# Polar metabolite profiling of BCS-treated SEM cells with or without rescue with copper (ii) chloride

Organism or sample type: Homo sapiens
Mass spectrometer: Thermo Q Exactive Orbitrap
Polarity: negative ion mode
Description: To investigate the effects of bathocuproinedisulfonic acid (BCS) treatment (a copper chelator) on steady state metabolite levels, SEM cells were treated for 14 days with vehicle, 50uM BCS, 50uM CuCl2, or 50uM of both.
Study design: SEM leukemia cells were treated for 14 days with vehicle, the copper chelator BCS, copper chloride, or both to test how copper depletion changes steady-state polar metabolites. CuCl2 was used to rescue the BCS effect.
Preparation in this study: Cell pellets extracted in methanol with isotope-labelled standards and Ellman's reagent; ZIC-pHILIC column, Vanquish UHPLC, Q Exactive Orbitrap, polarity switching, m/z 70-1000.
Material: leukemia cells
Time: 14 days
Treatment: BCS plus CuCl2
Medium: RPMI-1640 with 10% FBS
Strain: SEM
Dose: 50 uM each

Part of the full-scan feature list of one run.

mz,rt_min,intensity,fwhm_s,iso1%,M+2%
414.919,3.47,2.5e5,21,-,-
85.029,3.47,1.9e5,6,-,-
158.127,3.47,1.8e5,12,-,-
392.986,3.49,8.8e5,46,20,-
221.009,3.49,3.9e5,13,-,-
165.056,3.49,2.9e5,13,-,-
263.955,3.49,2.3e5,7,-,-
199.960,3.49,2.0e5,12,-,-
106.995,3.49,1.9e5,7,-,-
461.907,3.52,1.0e6,41,-,-
87.045,3.52,7.2e5,113,-,-
251.020,3.52,5.5e5,19,-,-
887.861,3.52,4.1e5,18,-,-
92.998,3.52,3.7e5,9,-,-
299.041,3.52,3.0e5,13,-,-
227.997,3.52,3.0e5,9,-,-
137.036,3.52,2.7e5,25,-,-
167.958,3.52,2.6e5,13,-,-
494.970,3.52,2.0e5,59,-,-
194.011,3.52,1.7e5,6,-,-
426.844,3.54,4.0e5,8,-,-
216.933,3.54,6.7e5,21,-,-
190.970,3.54,6.5e5,13,-,-
520.963,3.54,4.6e5,11,-,-
295.964,3.54,3.4e5,14,-,-
192.030,3.54,3.1e5,25,-,-
169.988,3.54,3.1e5,15,-,-
109.987,3.54,2.3e5,7,-,-
308.960,3.54,2.1e5,15,-,-
262.962,3.54,2.0e5,7,-,-
426.708,3.56,6.9e5,19,-,-
427.879,3.56,3.3e5,18,-,-
422.682,3.56,2.5e5,4,-,-
101.024,3.57,8.7e5,10,-,-
120.999,3.57,5.3e5,28,-,-
383.967,3.57,3.9e5,26,-,-
335.946,3.57,3.5e5,9,-,-
157.087,3.57,2.7e5,9,-,-
400.949,3.57,2.0e5,6,-,-
127.967,3.57,1.9e5,13,-,-
426.890,3.58,1.6e6,23,20,-
427.015,3.58,6.5e5,14,-,-
185.961,3.59,1.0e6,31,-,-
844.899,3.59,8.2e5,12,-,-
184.970,3.59,5.0e5,6,-,-
168.067,3.59,2.8e5,7,-,-
139.989,3.61,1.8e6,7,-,-
106.736,3.61,7.3e5,26,-,-
260.923,3.61,7.2e5,25,-,-
106.996,3.61,7.1e5,7,-,-
153.988,3.61,6.1e5,12,-,-
108.975,3.61,5.7e5,19,-,-
462.901,3.61,5.5e5,13,-,-
95.014,3.61,4.1e5,15,-,-
422.689,3.61,2.8e5,4,-,-
153.007,3.64,2.0e6,55,-,-
152.971,3.64,1.9e6,40,-,-
151.963,3.64,1.0e6,38,-,-
199.948,3.64,8.4e5,12,-,-
430.940,3.64,8.2e5,10,-,-
172.954,3.64,6.7e5,12,-,-
84.975,3.64,4.4e5,12,-,-
526.861,3.64,3.1e5,19,-,-
152.939,3.64,3.0e5,9,-,-
426.985,3.66,1.3e6,26,-,-
290.957,3.66,4.2e5,19,-,-
113.960,3.66,9.0e5,29,-,-
125.012,3.66,4.2e5,6,-,-
341.957,3.66,4.0e5,15,-,-
384.943,3.69,4.9e5,22,-,-
399.957,3.69,2.6e5,10,-,-
87.996,3.71,7.7e5,9,-,-
91.438,3.71,5.7e5,9,-,-
257.868,3.73,9.5e5,7,-,-
494.890,3.73,6.3e5,10,-,-
153.989,3.74,1.1e6,10,-,-
825.913,3.74,1.1e6,12,-,-
155.963,3.74,9.3e5,10,-,-
139.963,3.74,8.4e5,20,-,-
134.007,3.76,7.9e5,6,-,-
293.953,3.76,5.7e5,11,-,-
235.977,3.76,4.2e5,6,-,-
243.989,3.78,5.9e5,4,-,-
230.947,3.86,2.0e6,36,-,-
352.981,3.86,9.9e5,9,-,-
88.107,3.86,7.3e5,13,-,-
87.996,3.88,2.0e6,6,-,-
262.989,3.88,1.3e6,9,-,-
109.983,3.88,9.4e5,15,-,-
260.969,3.91,1.7e6,12,-,-
207.982,3.91,1.4e6,9,-,-
198.986,3.91,1.2e6,12,-,-
127.971,3.91,1.0e6,9,-,-
143.108,3.91,1.0e6,6,-,-
416.947,3.91,1.0e6,14,-,-
494.890,3.93,1.5e6,7,-,-
200.956,3.93,1.1e6,37,-,-
391.182,3.95,1.7e6,15,-,-
247.977,3.95,9.7e5,12,-,-
398.804,3.98,1.8e6,19,-,-
233.977,3.98,1.5e6,9,-,-
128.964,3.98,1.5e6,19,-,-
88.107,3.98,1.2e6,6,-,-
395.757,3.98,8.3e5,7,-,-
168.046,4.00,1.7e6,6,-,-
202.987,4.00,1.5e6,19,-,-
263.972,4.00,1.1e6,12,-,-
258.873,4.03,1.2e6,7,-,-
243.989,4.05,9.0e5,13,-,-
261.990,4.05,1.8e6,7,-,-
201.997,4.05,1.5e6,9,-,-
391.176,4.05,1.3e6,12,-,-
88.106,4.08,1.3e6,10,-,-
258.025,4.09,1.3e6,6,-,-
228.008,4.10,1.7e6,15,-,-
214.995,4.10,1.5e6,16,-,-
255.982,4.10,1.4e6,22,-,-
812.925,4.12,1.7e6,6,-,-
398.810,4.12,1.3e6,11,-,-
395.915,4.14,2.0e6,22,-,-
303.957,4.14,8.8e5,7,-,-
140.990,4.15,1.3e6,9,-,-
148.994,4.17,1.7e6,7,-,-
255.978,4.17,1.4e6,12,-,-
236.969,4.17,1.2e6,20,-,-
243.989,4.17,9.3e5,6,-,-
198.986,4.20,1.9e6,6,-,-
78.906,4.20,1.3e6,6,-,-
233.977,4.22,1.9e6,7,-,-
353.974,4.22,1.6e6,12,-,-
229.974,4.25,1.7e6,13,-,-
128.964,4.25,1.7e6,7,-,-
168.046,4.25,1.6e6,7,-,-
219.983,4.25,1.2e6,6,-,-
120.999,4.27,1.7e6,34,-,-
138.942,4.34,2.0e6,28,-,-
126.986,4.37,1.5e6,6,-,-
78.906,4.37,1.2e6,6,-,-
261.194,4.39,9.5e5,16,-,-
259.095,4.46,1.3e6,6,-,-
399.959,4.48,1.3e6,7,-,-
260.094,4.51,1.5e6,11,-,-
78.906,4.51,1.5e6,7,-,-
228.008,4.54,2.0e6,16,-,-
126.986,4.54,1.7e6,7,-,-
306.949,4.58,1.9e6,42,-,-
171.996,4.59,1.8e6,7,-,-
258.874,4.61,1.6e6,13,-,-
303.957,4.63,1.1e6,7,-,-
273.964,4.65,6.4e5,7,-,-
263.972,4.76,1.6e6,28,-,-
138.942,4.78,2.0e6,26,-,-
335.016,4.78,1.9e6,3,-,-
306.843,4.78,1.8e6,13,-,-
303.957,4.82,1.2e6,6,-,-
229.974,4.85,1.8e6,5,-,-
241.974,4.85,1.5e6,9,-,-
335.016,4.95,1.6e6,7,-,-
273.965,4.99,6.5e5,9,-,-
307.128,5.02,1.8e6,5,-,-
259.094,5.02,1.8e6,8,-,-
278.997,5.02,1.5e6,9,-,-
168.046,5.05,1.9e6,15,-,-
94.996,5.05,1.8e6,6,-,-
305.978,5.07,1.9e6,6,-,-
258.026,5.09,1.9e6,6,-,-
263.972,5.09,1.8e6,25,-,-
259.949,5.11,9.8e5,6,-,-
78.906,5.14,1.8e6,9,-,-
306.842,5.17,1.9e6,10,-,-
255.978,5.17,1.8e6,9,-,-
260.007,5.17,1.6e6,6,-,-
273.965,5.19,7.8e5,9,-,-
391.176,5.21,1.8e6,6,-,-
273.992,5.21,9.7e5,6,-,-
94.996,5.24,1.8e6,7,-,-
306.840,5.29,1.6e6,6,-,-
396.174,5.34,1.8e6,4,-,-
275.013,5.41,2.0e6,19,-,-
306.842,5.41,1.8e6,4,-,-
229.974,5.41,1.7e6,12,-,-
241.974,5.46,1.7e6,7,-,-
396.176,5.48,1.6e6,3,-,-
350.954,5.50,1.3e6,6,-,-
94.996,5.51,2.0e6,19,-,-
259.949,5.53,9.6e5,6,-,-
259.094,5.53,1.1e6,7,-,-
78.906,5.60,1.9e6,13,-,-
259.949,5.70,1.1e6,12,-,-
273.965,5.74,9.2e5,22,-,-
259.095,5.75,1.6e6,4,-,-
398.810,5.80,2.0e6,9,-,-
303.957,5.82,1.3e6,6,-,-
171.997,5.85,2.0e6,4,-,-
391.188,5.85,1.9e6,4,-,-
229.036,5.87,1.7e6,5,-,-
123.015,5.92,1.9e6,31,-,-
80.965,5.92,1.7e6,7,-,-
198.015,5.92,1.6e6,71,-,-
145.014,5.92,1.4e6,34,-,-
